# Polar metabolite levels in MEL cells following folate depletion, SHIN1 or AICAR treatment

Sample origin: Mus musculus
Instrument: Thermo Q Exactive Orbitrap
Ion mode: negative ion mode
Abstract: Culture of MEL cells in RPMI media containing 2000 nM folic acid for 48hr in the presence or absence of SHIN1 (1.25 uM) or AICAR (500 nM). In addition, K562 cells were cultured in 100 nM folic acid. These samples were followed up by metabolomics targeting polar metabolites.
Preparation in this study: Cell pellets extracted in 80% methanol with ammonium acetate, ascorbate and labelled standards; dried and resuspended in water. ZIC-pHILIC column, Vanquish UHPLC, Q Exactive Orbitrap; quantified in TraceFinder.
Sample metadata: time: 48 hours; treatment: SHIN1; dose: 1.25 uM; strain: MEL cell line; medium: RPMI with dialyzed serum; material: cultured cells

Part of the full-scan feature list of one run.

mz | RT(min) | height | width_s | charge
337.041 | 13.40 | 2.6e5 | 16 | 1
275.004 | 13.40 | 1.8e5 | 15 | 1
145.098 | 13.40 | 1.5e5 | 18 | -
132.030 | 13.40 | 1.1e5 | 16 | -
204.015 | 13.40 | 9.0e4 | 16 | -
341.026 | 13.40 | 8.2e4 | 15 | -
228.999 | 13.40 | 7.0e4 | 42 | -
161.009 | 13.43 | 9.4e5 | 31 | 1
124.988 | 13.43 | 1.3e5 | 44 | -
301.020 | 13.43 | 6.4e4 | 25 | -
114.019 | 13.45 | 5.0e5 | 6 | -
207.014 | 13.45 | 3.7e5 | 6 | -
204.999 | 13.45 | 2.0e5 | 18 | -
351.038 | 13.45 | 1.6e5 | 6 | -
279.053 | 13.45 | 1.0e5 | 6 | -
316.031 | 13.45 | 7.8e4 | 31 | -
334.991 | 13.45 | 6.7e4 | 107 | -
153.112 | 13.47 | 2.8e5 | 18 | -
96.977 | 13.47 | 1.6e5 | 10 | -
394.063 | 13.55 | 1.1e5 | 16 | 1
350.036 | 13.57 | 2.6e5 | 13 | -
481.088 | 13.57 | 8.8e4 | 13 | -
336.898 | 13.57 | 7.2e4 | 260 | -
313.031 | 13.60 | 2.2e5 | 16 | 1
115.999 | 13.60 | 2.0e5 | 13 | -
287.004 | 13.60 | 1.9e5 | 25 | 1
189.999 | 13.60 | 7.4e4 | 10 | -
189.004 | 13.62 | 9.7e5 | 12 | 1
145.014 | 13.62 | 6.8e5 | 47 | 1
142.998 | 13.62 | 5.4e5 | 28 | 1
292.977 | 13.62 | 1.6e5 | 12 | -
370.955 | 13.62 | 9.3e4 | 12 | -
160.025 | 13.62 | 7.1e4 | 37 | -
115.003 | 13.65 | 6.7e5 | 18 | 1
431.047 | 13.67 | 1.4e5 | 16 | 1
331.042 | 13.67 | 8.2e4 | 13 | -
305.015 | 13.67 | 7.2e4 | 18 | -
207.014 | 13.70 | 1.6e5 | 6 | -
244.993 | 13.70 | 6.9e4 | 16 | -
140.983 | 13.72 | 2.1e5 | 15 | -
172.932 | 13.72 | 8.0e4 | 12 | -
237.124 | 13.77 | 1.7e5 | 337 | -
229.035 | 13.80 | 1.1e5 | 49 | -
142.998 | 13.84 | 2.5e5 | 37 | -
198.954 | 13.84 | 1.7e5 | 338 | -
164.056 | 13.84 | 1.6e5 | 34 | -
279.052 | 13.84 | 1.3e5 | 4 | -
308.995 | 13.84 | 8.6e4 | 52 | -
314.015 | 13.84 | 7.8e4 | 46 | -
202.035 | 13.84 | 6.8e4 | 22 | -
154.947 | 13.87 | 3.4e5 | 234 | -
293.175 | 13.87 | 1.9e5 | 387 | -
235.078 | 13.87 | 1.4e5 | 25 | -
127.999 | 13.87 | 9.8e4 | 62 | -
254.015 | 13.87 | 7.1e4 | 41 | -
173.957 | 13.89 | 1.6e5 | 240 | 1
174.102 | 13.89 | 1.0e5 | 18 | -
155.994 | 13.89 | 6.1e4 | 59 | -
195.086 | 13.92 | 4.7e5 | 21 | 1
232.924 | 13.92 | 2.9e5 | 221 | -
369.198 | 13.92 | 2.0e5 | 15 | 1
138.093 | 13.92 | 2.0e5 | 12 | -
251.015 | 13.92 | 1.5e5 | 21 | -
178.059 | 13.92 | 1.2e5 | 21 | -
174.954 | 13.92 | 1.1e5 | 220 | -
379.206 | 13.92 | 8.9e4 | 15 | -
301.050 | 13.92 | 7.5e4 | 24 | -
347.216 | 13.92 | 7.1e4 | 13 | -
156.078 | 13.94 | 1.3e5 | 19 | -
205.094 | 13.94 | 1.1e5 | 18 | -
182.109 | 13.94 | 8.6e4 | 18 | -
391.180 | 13.94 | 6.4e4 | 13 | -
408.042 | 13.99 | 6.9e4 | 13 | -
479.072 | 14.02 | 1.4e5 | 13 | 1
289.020 | 14.02 | 1.1e5 | 19 | 1
509.082 | 14.02 | 7.8e4 | 15 | 1
235.953 | 14.04 | 2.4e5 | 59 | -
154.998 | 14.04 | 2.2e5 | 182 | 1
317.015 | 14.07 | 4.2e5 | 19 | -
329.015 | 14.07 | 1.0e5 | 50 | 1
170.993 | 14.09 | 3.4e5 | 18 | 1
314.999 | 14.11 | 1.1e5 | 22 | 1
301.020 | 14.11 | 1.1e5 | 39 | -
186.004 | 14.14 | 7.1e5 | 15 | 1
96.977 | 14.14 | 1.6e5 | 62 | -
272.041 | 14.19 | 8.3e4 | 21 | -
315.047 | 14.21 | 1.6e5 | 13 | 1
270.025 | 14.21 | 8.2e4 | 19 | -
336.057 | 14.21 | 7.6e4 | 19 | -
273.025 | 14.24 | 2.7e5 | 18 | 1
259.009 | 14.24 | 2.2e5 | 19 | 1
347.025 | 14.36 | 4.1e5 | 16 | 1
298.913 | 14.36 | 6.5e4 | 197 | -
255.014 | 14.36 | 6.2e4 | 42 | -
227.019 | 14.46 | 7.3e4 | 39 | -
319.030 | 14.51 | 2.2e5 | 13 | 1
99.009 | 14.54 | 2.8e5 | 27 | -
271.009 | 14.59 | 3.7e5 | 19 | 1
345.010 | 14.61 | 1.3e5 | 46 | 1
89.024 | 14.64 | 2.7e5 | 10 | -
333.010 | 14.66 | 7.8e4 | 28 | 1
114.019 | 14.83 | 5.6e5 | 7 | 1
437.947 | 14.83 | 8.2e4 | 10 | 1
89.024 | 14.86 | 2.5e5 | 9 | -
195.906 | 14.88 | 2.5e5 | 132 | -
99.009 | 14.88 | 2.4e5 | 12 | -
112.937 | 14.88 | 8.6e4 | 18 | -
128.035 | 14.91 | 3.7e5 | 16 | -
89.024 | 15.01 | 2.8e5 | 10 | -
211.025 | 15.01 | 9.7e4 | 58 | -
94.993 | 15.06 | 2.5e5 | 146 | -
89.024 | 15.13 | 2.6e5 | 18 | -
99.009 | 15.13 | 2.2e5 | 7 | -
96.977 | 15.16 | 1.3e5 | 40 | -
276.931 | 15.16 | 7.2e4 | 263 | -
209.009 | 15.16 | 7.0e4 | 99 | -
75.009 | 15.21 | 3.6e5 | 6 | -
95.980 | 15.21 | 2.1e5 | 24 | -
272.883 | 15.23 | 5.4e5 | 106 | -
273.883 | 15.23 | 1.1e5 | 105 | -
192.911 | 15.23 | 8.3e4 | 129 | -
99.009 | 15.28 | 2.4e5 | 24 | -
170.997 | 15.28 | 7.2e4 | 148 | -
238.891 | 15.38 | 1.1e5 | 22 | -
128.035 | 15.41 | 3.8e5 | 25 | -
206.892 | 15.41 | 2.1e5 | 13 | -
208.889 | 15.41 | 1.4e5 | 15 | -
162.903 | 15.41 | 1.3e5 | 16 | -
164.900 | 15.41 | 9.3e4 | 15 | -
306.010 | 15.48 | 6.8e4 | 13 | -
89.024 | 15.56 | 2.8e5 | 13 | -
318.858 | 15.56 | 1.2e5 | 16 | -
95.980 | 15.58 | 2.0e5 | 22 | -
116.983 | 15.58 | 1.5e5 | 18 | -
406.902 | 15.58 | 1.4e5 | 167 | 1
96.977 | 15.58 | 1.3e5 | 36 | -
120.972 | 15.61 | 9.4e4 | 167 | -
75.009 | 15.68 | 3.9e5 | 42 | -
89.024 | 15.71 | 2.6e5 | 43 | -
165.019 | 15.71 | 2.5e5 | 395 | -
94.993 | 15.73 | 2.7e5 | 34 | -
208.934 | 15.76 | 6.1e4 | 183 | -
328.925 | 15.88 | 1.4e5 | 183 | -
116.928 | 15.91 | 4.4e5 | 161 | -
128.035 | 15.91 | 3.5e5 | 12 | -
350.860 | 15.91 | 1.3e5 | 114 | 1
196.903 | 15.91 | 6.9e4 | 109 | -
95.980 | 15.96 | 1.9e5 | 6 | -
96.977 | 15.98 | 1.3e5 | 12 | -
94.993 | 16.03 | 2.9e5 | 7 | -
99.009 | 16.03 | 2.5e5 | 19 | -
314.886 | 16.08 | 7.8e4 | 175 | -
241.035 | 16.11 | 2.7e5 | 61 | -
239.019 | 16.18 | 3.6e5 | 57 | 1
128.035 | 16.21 | 3.3e5 | 9 | -
94.993 | 16.21 | 3.3e5 | 16 | -
96.977 | 16.21 | 1.2e5 | 7 | -
283.009 | 16.21 | 7.1e4 | 30 | -
75.009 | 16.26 | 3.2e5 | 13 | -
99.009 | 16.33 | 2.1e5 | 13 | -
128.035 | 16.36 | 3.2e5 | 6 | -
84.009 | 16.38 | 1.9e5 | 64 | 1
96.977 | 16.38 | 1.3e5 | 10 | -
75.009 | 16.66 | 3.2e5 | 21 | -
313.931 | 16.66 | 2.5e5 | 103 | -
354.878 | 16.66 | 6.1e4 | 87 | -
94.993 | 16.68 | 3.4e5 | 26 | -
95.980 | 16.68 | 1.8e5 | 13 | -
96.977 | 16.68 | 1.2e5 | 10 | -
250.947 | 16.68 | 1.1e5 | 203 | -
122.967 | 16.68 | 8.8e4 | 266 | -
99.009 | 16.78 | 2.1e5 | 22 | -
75.009 | 16.81 | 3.3e5 | 6 | -
154.960 | 16.81 | 8.1e4 | 224 | -
172.970 | 16.83 | 1.5e5 | 230 | -
95.980 | 16.86 | 1.8e5 | 12 | -
128.035 | 16.91 | 2.8e5 | 17 | -
99.009 | 16.96 | 1.9e5 | 6 | -
95.980 | 17.01 | 1.9e5 | 8 | -
88.004 | 17.01 | 1.5e5 | 65 | -
96.977 | 17.03 | 1.2e5 | 12 | -
75.009 | 17.08 | 3.1e5 | 33 | -
116.928 | 17.11 | 3.8e5 | 44 | -
122.967 | 17.13 | 1.3e5 | 32 | -
254.919 | 17.16 | 7.0e4 | 129 | -
146.966 | 17.38 | 3.6e5 | 16 | -
94.993 | 17.43 | 3.8e5 | 46 | -
101.981 | 17.46 | 1.1e5 | 22 | -
128.035 | 17.48 | 3.1e5 | 35 | -
99.009 | 17.51 | 3.3e5 | 10 | -
95.980 | 17.53 | 2.1e5 | 104 | -
89.024 | 17.56 | 2.7e5 | 63 | -
117.019 | 17.56 | 1.8e5 | 62 | -
156.943 | 17.56 | 1.1e5 | 23 | -
134.985 | 17.56 | 9.9e4 | 25 | -
99.008 | 17.60 | 2.8e5 | 10 | -
180.958 | 17.63 | 1.4e5 | 22 | -
246.929 | 17.63 | 1.3e5 | 39 | -
140.965 | 17.63 | 1.2e5 | 26 | -
222.915 | 17.63 | 8.3e4 | 19 | -
262.907 | 17.65 | 6.3e4 | 12 | -
169.098 | 17.65 | 6.2e4 | 349 | -
200.957 | 17.68 | 2.9e5 | 24 | -
266.929 | 17.68 | 2.3e5 | 19 | -
386.880 | 17.68 | 1.4e5 | 9 | -
156.954 | 17.68 | 8.1e4 | 6 | -
311.891 | 17.68 | 7.0e4 | 6 | -
462.849 | 17.70 | 1.4e5 | 18 | -
332.900 | 17.70 | 1.2e5 | 20 | -
344.877 | 17.72 | 1.2e5 | 14 | -
91.022 | 17.72 | 8.8e4 | 60 | -
163.015 | 17.72 | 8.3e4 | 10 | -
240.949 | 17.72 | 6.7e4 | 13 | -
84.009 | 17.75 | 3.0e5 | 64 | -
100.989 | 17.75 | 1.8e5 | 14 | -
874.048 | 17.75 | 1.7e5 | 16 | -
409.867 | 17.75 | 1.6e5 | 20 | -
146.979 | 17.75 | 7.8e4 | 10 | -
979.345 | 17.77 | 2.0e5 | 20 | -
648.452 | 17.77 | 1.6e5 | 13 | -
397.859 | 17.77 | 1.3e5 | 23 | -
418.865 | 17.77 | 1.2e5 | 14 | -
352.862 | 17.77 | 1.1e5 | 7 | -
611.801 | 17.77 | 1.0e5 | 16 | -
291.895 | 17.77 | 9.5e4 | 13 | -
873.380 | 17.79 | 8.7e5 | 13 | -
560.817 | 17.79 | 6.2e5 | 16 | -
228.919 | 17.79 | 5.4e5 | 27 | -
188.930 | 17.79 | 4.3e5 | 26 | -
389.877 | 17.79 | 4.1e5 | 17 | -
334.875 | 17.79 | 4.0e5 | 20 | -
707.771 | 17.79 | 3.9e5 | 13 | -
124.971 | 17.79 | 3.6e5 | 28 | -
122.963 | 17.79 | 2.8e5 | 21 | -
768.084 | 17.79 | 2.6e5 | 16 | -
208.954 | 17.79 | 2.3e5 | 23 | -
813.736 | 17.79 | 2.2e5 | 18 | -
984.176 | 17.79 | 2.1e5 | 14 | -
347.863 | 17.79 | 2.1e5 | 16 | -
439.862 | 17.79 | 2.0e5 | 26 | -
122.971 | 17.79 | 2.0e5 | 30 | -
306.921 | 17.79 | 1.7e5 | 26 | -
653.793 | 17.79 | 1.1e5 | 18 | -
865.725 | 17.79 | 1.1e5 | 14 | -
286.922 | 17.79 | 9.8e4 | 21 | -
376.884 | 17.79 | 8.4e4 | 13 | -
296.916 | 17.79 | 7.1e4 | 16 | -
354.892 | 17.82 | 5.7e5 | 20 | -
845.228 | 17.82 | 4.6e5 | 11 | 2
188.932 | 17.82 | 4.0e5 | 13 | -
228.941 | 17.82 | 3.5e5 | 27 | -
873.715 | 17.82 | 3.5e5 | 14 | -
378.885 | 17.82 | 3.4e5 | 13 | -
527.329 | 17.82 | 3.2e5 | 13 | 2
838.394 | 17.82 | 3.2e5 | 13 | -
754.755 | 17.82 | 2.8e5 | 10 | -
732.761 | 17.82 | 2.8e5 | 13 | -
966.013 | 17.82 | 2.7e5 | 16 | -
860.718 | 17.82 | 2.5e5 | 14 | -
120.972 | 17.82 | 2.4e5 | 62 | -
419.866 | 17.82 | 1.8e5 | 21 | -
333.898 | 17.82 | 1.8e5 | 21 | -
96.977 | 17.82 | 1.5e5 | 20 | -
188.927 | 17.82 | 1.5e5 | 27 | -
909.035 | 17.82 | 1.5e5 | 18 | -
82.087 | 17.82 | 1.3e5 | 17 | -
482.870 | 17.82 | 1.2e5 | 10 | -
366.884 | 17.82 | 1.1e5 | 21 | -
364.873 | 17.82 | 1.1e5 | 30 | -
507.333 | 17.82 | 1.1e5 | 13 | -
246.942 | 17.84 | 9.3e5 | 27 | -
772.248 | 17.84 | 8.6e5 | 14 | -
792.243 | 17.84 | 5.4e5 | 17 | 2
648.119 | 17.84 | 5.4e5 | 10 | -
767.751 | 17.84 | 4.9e5 | 11 | -
789.740 | 17.84 | 4.7e5 | 13 | -
944.025 | 17.84 | 3.4e5 | 16 | -
790.075 | 17.84 | 2.9e5 | 13 | -
376.906 | 17.84 | 2.8e5 | 13 | -
310.934 | 17.84 | 2.7e5 | 20 | -
91.637 | 17.84 | 2.6e5 | 17 | -
825.061 | 17.84 | 2.6e5 | 18 | 3
438.865 | 17.84 | 1.7e5 | 31 | -
183.984 | 17.84 | 1.6e5 | 21 | -
590.814 | 17.84 | 1.4e5 | 20 | -
917.702 | 17.84 | 1.3e5 | 7 | -
180.926 | 17.84 | 1.2e5 | 30 | -
83.725 | 17.84 | 9.7e4 | 20 | -
473.846 | 17.84 | 8.8e4 | 14 | -
838.060 | 17.86 | 9.5e5 | 14 | -
580.312 | 17.86 | 7.6e5 | 16 | 2
560.316 | 17.86 | 7.3e5 | 17 | -
983.674 | 17.86 | 6.0e5 | 14 | -
754.420 | 17.86 | 4.7e5 | 16 | -
661.449 | 17.86 | 4.7e5 | 11 | -
454.351 | 17.86 | 3.9e5 | 14 | 2
101.989 | 17.86 | 3.6e5 | 34 | -
760.755 | 17.86 | 3.5e5 | 11 | -
898.208 | 17.86 | 3.5e5 | 16 | 2
303.909 | 17.86 | 3.2e5 | 21 | -
420.864 | 17.86 | 2.8e5 | 16 | -
719.431 | 17.86 | 2.6e5 | 13 | -
79.864 | 17.86 | 2.5e5 | 17 | -
655.291 | 17.86 | 2.4e5 | 18 | 2
237.932 | 17.86 | 2.2e5 | 14 | -
895.705 | 17.86 | 2.0e5 | 17 | -
76.200 | 17.86 | 2.0e5 | 16 | -
697.441 | 17.86 | 1.9e5 | 10 | -
70.313 | 17.86 | 1.8e5 | 16 | -
103.413 | 17.86 | 1.8e5 | 17 | -
70.312 | 17.86 | 1.7e5 | 16 | -
73.977 | 17.86 | 1.7e5 | 17 | -
749.765 | 17.86 | 1.6e5 | 20 | -
547.325 | 17.86 | 1.4e5 | 10 | -
100.219 | 17.86 | 1.4e5 | 16 | -
82.085 | 17.86 | 1.3e5 | 20 | -
82.973 | 17.86 | 1.1e5 | 26 | -
93.859 | 17.86 | 1.1e5 | 10 | -
417.860 | 17.86 | 1.1e5 | 24 | -
93.861 | 17.86 | 1.0e5 | 10 | -
402.884 | 17.86 | 1.0e5 | 24 | -
866.042 | 17.86 | 9.6e4 | 9 | -
538.819 | 17.86 | 9.1e4 | 24 | -
950.689 | 17.89 | 9.8e5 | 14 | 1
696.772 | 17.89 | 9.4e5 | 17 | -
295.405 | 17.89 | 9.2e5 | 21 | -
895.370 | 17.89 | 7.8e5 | 13 | -
683.776 | 17.89 | 5.0e5 | 14 | -
860.384 | 17.89 | 4.0e5 | 14 | -
697.108 | 17.89 | 3.7e5 | 9 | -
732.427 | 17.89 | 3.4e5 | 14 | -
91.639 | 17.89 | 3.2e5 | 17 | -
951.192 | 17.89 | 2.6e5 | 16 | 2
79.865 | 17.89 | 2.5e5 | 17 | -
909.369 | 17.89 | 2.4e5 | 13 | -
73.978 | 17.89 | 2.0e5 | 18 | -
515.830 | 17.89 | 1.9e5 | 13 | -
356.903 | 17.89 | 1.8e5 | 24 | -
76.198 | 17.89 | 1.8e5 | 18 | -
351.889 | 17.89 | 1.6e5 | 14 | -
817.399 | 17.89 | 1.6e5 | 21 | -
103.411 | 17.89 | 1.5e5 | 17 | -
182.988 | 17.89 | 1.2e5 | 34 | -
85.752 | 17.89 | 1.2e5 | 13 | -
250.920 | 17.89 | 9.9e4 | 24 | -
202.952 | 17.91 | 9.9e5 | 24 | -
739.260 | 17.91 | 9.4e5 | 16 | 2
758.756 | 17.91 | 8.2e5 | 18 | -
970.685 | 17.91 | 7.9e5 | 17 | -
864.721 | 17.91 | 7.6e5 | 17 | -
772.745 | 17.91 | 6.1e5 | 18 | -
825.228 | 17.91 | 5.7e5 | 14 | -
688.766 | 17.91 | 5.3e5 | 11 | -
719.097 | 17.91 | 4.7e5 | 11 | -
878.212 | 17.91 | 3.7e5 | 16 | 2
387.878 | 17.91 | 3.6e5 | 26 | -
931.193 | 17.91 | 3.5e5 | 11 | 2
803.071 | 17.91 | 3.4e5 | 16 | -
315.401 | 17.91 | 3.0e5 | 17 | -
134.973 | 17.91 | 2.9e5 | 33 | -
334.879 | 17.91 | 2.9e5 | 14 | -
100.001 | 17.91 | 2.8e5 | 21 | -
270.942 | 17.91 | 2.8e5 | 26 | -
102.990 | 17.91 | 2.8e5 | 38 | -
702.097 | 17.91 | 2.6e5 | 14 | -
866.720 | 17.91 | 2.4e5 | 21 | -
838.728 | 17.91 | 2.3e5 | 11 | -
931.025 | 17.91 | 2.2e5 | 17 | -
803.406 | 17.91 | 2.1e5 | 17 | -
601.803 | 17.91 | 1.8e5 | 20 | -
416.899 | 17.91 | 1.7e5 | 24 | -
356.884 | 17.91 | 1.6e5 | 24 | -
188.955 | 17.91 | 1.6e5 | 17 | -
944.358 | 17.91 | 1.6e5 | 17 | -
343.896 | 17.91 | 1.6e5 | 26 | -
349.389 | 17.91 | 1.5e5 | 17 | -
586.817 | 17.91 | 1.4e5 | 20 | -
720.266 | 17.91 | 1.4e5 | 9 | 2
261.917 | 17.91 | 1.2e5 | 13 | -
296.918 | 17.91 | 1.1e5 | 23 | -
87.974 | 17.91 | 1.1e5 | 13 | -
85.751 | 17.91 | 1.1e5 | 17 | -
87.972 | 17.91 | 1.1e5 | 13 | -
286.890 | 17.91 | 9.9e4 | 23 | -
335.397 | 17.94 | 7.6e5 | 21 | -
270.928 | 17.94 | 4.0e5 | 26 | -
830.051 | 17.94 | 3.9e5 | 14 | -
400.845 | 17.94 | 3.8e5 | 21 | -
808.061 | 17.94 | 3.2e5 | 17 | -
204.970 | 17.94 | 3.1e5 | 28 | -
641.282 | 17.94 | 3.0e5 | 14 | -
694.266 | 17.94 | 2.8e5 | 13 | -
833.215 | 17.94 | 2.3e5 | 11 | -
478.857 | 17.94 | 2.2e5 | 9 | -
124.001 | 17.94 | 2.0e5 | 17 | -
705.774 | 17.94 | 1.9e5 | 18 | -
256.926 | 17.94 | 1.7e5 | 20 | -
830.386 | 17.94 | 1.5e5 | 11 | -
336.890 | 17.94 | 1.0e5 | 30 | -
450.841 | 17.94 | 9.9e4 | 11 | -
